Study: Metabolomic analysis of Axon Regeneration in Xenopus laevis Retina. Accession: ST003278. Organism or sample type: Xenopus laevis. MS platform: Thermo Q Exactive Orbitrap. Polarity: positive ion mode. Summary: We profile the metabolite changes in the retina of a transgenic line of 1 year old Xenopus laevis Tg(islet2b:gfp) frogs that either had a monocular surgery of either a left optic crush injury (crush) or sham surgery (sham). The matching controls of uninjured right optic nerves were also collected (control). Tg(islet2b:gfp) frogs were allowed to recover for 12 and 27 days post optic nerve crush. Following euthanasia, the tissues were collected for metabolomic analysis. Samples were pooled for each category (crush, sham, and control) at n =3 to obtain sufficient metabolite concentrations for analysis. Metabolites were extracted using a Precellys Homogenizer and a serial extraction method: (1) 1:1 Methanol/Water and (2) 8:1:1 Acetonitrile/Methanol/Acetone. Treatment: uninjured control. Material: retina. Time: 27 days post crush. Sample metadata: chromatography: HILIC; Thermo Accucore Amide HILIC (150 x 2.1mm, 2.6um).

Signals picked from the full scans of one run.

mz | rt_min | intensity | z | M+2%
416.284 | 0.40 | 4.5e5 | - | -
108.081 | 0.40 | 4.5e5 | - | -
155.154 | 0.40 | 4.4e5 | - | -
350.166 | 0.40 | 4.4e5 | - | -
101.108 | 0.40 | 4.4e5 | - | -
242.247 | 0.40 | 4.3e5 | - | -
173.078 | 0.40 | 4.3e5 | - | -
615.326 | 0.40 | 4.3e5 | - | -
183.149 | 0.40 | 4.1e5 | - | -
400.305 | 0.40 | 4.1e5 | 1 | -
465.260 | 0.40 | 4.1e5 | - | -
172.979 | 0.40 | 4.0e5 | - | -
425.286 | 0.40 | 3.9e5 | - | -
752.514 | 0.40 | 3.8e5 | - | -
499.221 | 0.40 | 3.8e5 | - | -
729.417 | 0.40 | 3.8e5 | - | -
277.077 | 0.40 | 3.7e5 | - | -
102.055 | 0.40 | 3.7e5 | - | -
250.201 | 0.40 | 3.6e5 | - | -
71.082 | 0.40 | 3.6e5 | - | -
169.170 | 0.40 | 3.6e5 | - | -
677.323 | 0.40 | 3.5e5 | - | -
85.077 | 0.40 | 3.5e5 | - | -
659.351 | 0.40 | 3.5e5 | - | -
90.092 | 0.40 | 3.4e5 | - | -
625.390 | 0.40 | 3.3e5 | - | -
240.967 | 0.40 | 3.3e5 | - | -
268.211 | 0.40 | 3.3e5 | - | -
439.221 | 0.40 | 3.3e5 | - | -
703.378 | 0.40 | 3.3e5 | - | -
271.274 | 0.40 | 3.3e5 | - | -
564.358 | 0.40 | 3.2e5 | 1 | -
116.143 | 0.40 | 3.2e5 | - | -
389.250 | 0.40 | 3.2e5 | - | -
280.190 | 0.40 | 3.2e5 | - | -
75.094 | 0.40 | 3.2e5 | - | -
479.094 | 0.40 | 3.0e5 | - | -
434.266 | 0.40 | 2.9e5 | 1 | -
291.216 | 0.40 | 2.9e5 | - | -
368.288 | 0.40 | 2.8e5 | - | -
545.244 | 0.40 | 2.8e5 | - | -
481.261 | 0.40 | 2.8e5 | - | -
299.305 | 0.40 | 2.7e5 | - | -
391.192 | 0.40 | 2.7e5 | - | -
569.344 | 0.40 | 2.7e5 | - | -
669.417 | 0.40 | 2.7e5 | - | -
511.084 | 0.40 | 2.7e5 | - | -
148.097 | 0.40 | 2.6e5 | - | -
594.375 | 0.40 | 2.6e5 | 1 | 17
354.284 | 0.40 | 2.5e5 | - | -
82.053 | 0.40 | 2.5e5 | - | -
141.102 | 0.40 | 2.5e5 | - | -
222.170 | 0.40 | 2.4e5 | - | -
326.253 | 0.40 | 2.4e5 | - | -
156.042 | 0.40 | 2.3e5 | - | -
329.193 | 0.40 | 2.3e5 | - | -
557.178 | 0.40 | 2.3e5 | - | -
91.054 | 0.40 | 2.3e5 | - | -
202.180 | 0.40 | 2.3e5 | - | -
276.268 | 0.40 | 2.2e5 | - | -
830.501 | 0.40 | 2.1e5 | - | -
271.151 | 0.40 | 2.1e5 | - | -
334.286 | 0.40 | 2.1e5 | - | -
796.540 | 0.40 | 2.0e5 | 1 | -
176.139 | 0.40 | 2.0e5 | - | -
340.393 | 0.40 | 2.0e5 | - | -
174.185 | 0.40 | 2.0e5 | - | -
230.247 | 0.40 | 1.9e5 | - | -
474.290 | 0.40 | 1.9e5 | - | -
550.627 | 0.40 | 1.8e5 | - | -
226.951 | 0.40 | 1.7e5 | - | -
429.339 | 0.40 | 1.7e5 | - | -
99.056 | 0.40 | 1.7e5 | - | -
638.401 | 0.40 | 1.7e5 | - | -
97.040 | 0.40 | 1.6e5 | - | -
283.174 | 0.40 | 1.6e5 | - | -
342.211 | 0.40 | 1.6e5 | - | -
259.115 | 0.40 | 1.6e5 | - | -
417.208 | 0.40 | 1.6e5 | - | -
106.086 | 0.40 | 1.5e5 | - | -
179.035 | 0.40 | 1.5e5 | - | -
181.170 | 0.40 | 1.5e5 | - | -
389.177 | 0.40 | 1.5e5 | - | -
376.357 | 0.40 | 1.5e5 | - | -
407.049 | 0.40 | 1.5e5 | - | -
281.295 | 0.40 | 1.4e5 | - | -
386.237 | 0.40 | 1.4e5 | - | -
209.201 | 0.40 | 1.3e5 | - | -
569.313 | 0.40 | 1.3e5 | - | -
393.208 | 0.50 | 2.5e6 | 1 | -
409.182 | 0.50 | 2.5e6 | 1 | -
111.092 | 0.50 | 2.5e6 | - | -
631.299 | 0.50 | 2.4e6 | 1 | 48
141.138 | 0.50 | 2.4e6 | - | -
698.422 | 0.50 | 2.4e6 | 1 | 35
641.365 | 0.50 | 2.4e6 | 1 | -
664.461 | 0.50 | 2.4e6 | 1 | -
196.206 | 0.50 | 2.3e6 | 1 | -
444.331 | 0.50 | 2.3e6 | 1 | -
130.159 | 0.50 | 2.2e6 | - | -
203.175 | 0.50 | 2.1e6 | - | -
81.045 | 0.50 | 2.1e6 | - | -
87.092 | 0.50 | 2.1e6 | - | -
685.391 | 0.50 | 2.0e6 | - | -
476.305 | 0.50 | 2.0e6 | 1 | -
308.242 | 0.50 | 2.0e6 | - | -
449.286 | 0.50 | 2.0e6 | 1 | -
537.338 | 0.50 | 1.9e6 | 1 | -
478.292 | 0.50 | 1.9e6 | 1 | 33
146.980 | 0.50 | 1.9e6 | - | -
240.180 | 0.50 | 1.9e6 | - | -
348.325 | 0.50 | 1.9e6 | 1 | -
675.325 | 0.50 | 1.9e6 | 1 | 33
453.208 | 0.50 | 1.9e6 | 1 | -
242.284 | 0.50 | 1.8e6 | - | -
277.104 | 0.50 | 1.8e6 | - | -
527.273 | 0.50 | 1.8e6 | 1 | 34
123.079 | 0.50 | 1.8e6 | - | -
543.247 | 0.50 | 1.8e6 | 1 | 35
314.304 | 0.50 | 1.8e6 | 1 | -
182.190 | 0.50 | 1.8e6 | - | -
106.046 | 0.50 | 1.7e6 | - | -
368.424 | 0.50 | 1.7e6 | 1 | -
483.247 | 0.50 | 1.7e6 | - | -
254.284 | 0.50 | 1.6e6 | - | -
330.315 | 0.50 | 1.6e6 | - | -
212.149 | 0.50 | 1.6e6 | - | -
302.284 | 0.50 | 1.6e6 | - | -
91.054 | 0.50 | 1.6e6 | - | -
371.091 | 0.50 | 1.6e6 | - | -
472.362 | 0.50 | 1.6e6 | 1 | -
506.323 | 0.50 | 1.5e6 | 1 | 30
366.291 | 0.50 | 1.5e6 | - | -
719.352 | 0.50 | 1.5e6 | 1 | 42
114.128 | 0.50 | 1.5e6 | - | -
172.169 | 0.50 | 1.4e6 | - | -
509.286 | 0.50 | 1.4e6 | - | -
437.234 | 0.50 | 1.4e6 | 1 | -
119.118 | 0.50 | 1.4e6 | - | -
742.448 | 0.50 | 1.4e6 | 1 | 27
571.299 | 0.50 | 1.4e6 | 1 | 32
100.112 | 0.50 | 1.4e6 | - | -
233.078 | 0.50 | 1.3e6 | - | -
127.123 | 0.50 | 1.3e6 | - | -
121.974 | 0.50 | 1.3e6 | - | -
708.487 | 0.50 | 1.3e6 | 1 | -
155.144 | 0.50 | 1.3e6 | - | -
165.138 | 0.50 | 1.2e6 | - | -
372.258 | 0.50 | 1.2e6 | - | -
312.362 | 0.50 | 1.2e6 | - | -
228.232 | 0.50 | 1.2e6 | - | -
158.154 | 0.50 | 1.2e6 | - | -
497.235 | 0.50 | 1.2e6 | - | -
495.089 | 0.50 | 1.2e6 | - | -
338.260 | 0.50 | 1.2e6 | - | -
280.299 | 0.50 | 1.2e6 | - | -
516.388 | 0.50 | 1.2e6 | 1 | -
251.185 | 0.50 | 1.2e6 | - | -
144.138 | 0.50 | 1.2e6 | - | -
270.315 | 0.50 | 1.2e6 | - | -
313.320 | 0.50 | 1.1e6 | - | -
520.331 | 0.50 | 1.1e6 | - | -
200.200 | 0.50 | 1.1e6 | - | -
160.133 | 0.50 | 1.1e6 | - | -
129.138 | 0.50 | 1.1e6 | - | -
132.003 | 0.50 | 1.1e6 | - | -
763.378 | 0.50 | 1.1e6 | - | -
342.336 | 0.50 | 1.1e6 | - | -
581.365 | 0.50 | 1.1e6 | 1 | -
374.341 | 0.50 | 1.1e6 | - | -
195.122 | 0.50 | 1.1e6 | - | -
215.125 | 0.50 | 1.1e6 | - | -
186.185 | 0.50 | 1.1e6 | - | -
258.278 | 0.50 | 1.0e6 | - | -
625.391 | 0.50 | 1.0e6 | - | -
255.156 | 0.50 | 9.8e5 | - | -
729.417 | 0.50 | 9.7e5 | - | -
465.260 | 0.50 | 9.7e5 | - | -
121.016 | 0.50 | 9.7e5 | - | -
481.261 | 0.50 | 9.4e5 | - | -
183.149 | 0.50 | 9.4e5 | - | -
786.474 | 0.50 | 9.4e5 | 1 | 29
615.326 | 0.50 | 9.3e5 | - | -
387.086 | 0.50 | 9.1e5 | - | -
71.082 | 0.50 | 9.1e5 | - | -
214.216 | 0.50 | 8.9e5 | - | -
108.081 | 0.50 | 8.9e5 | - | -
296.242 | 0.50 | 8.6e5 | - | -
94.065 | 0.50 | 8.6e5 | - | -
272.294 | 0.50 | 8.5e5 | - | -
434.266 | 0.50 | 8.4e5 | - | -
116.143 | 0.50 | 8.4e5 | - | -
122.096 | 0.50 | 8.4e5 | - | -
155.154 | 0.50 | 8.4e5 | - | -
81.988 | 0.50 | 8.4e5 | - | -
550.349 | 0.50 | 8.3e5 | 1 | 31
541.261 | 0.50 | 8.2e5 | - | -
405.052 | 0.50 | 8.2e5 | - | -
208.117 | 0.50 | 8.2e5 | - | -
101.108 | 0.50 | 8.1e5 | - | -
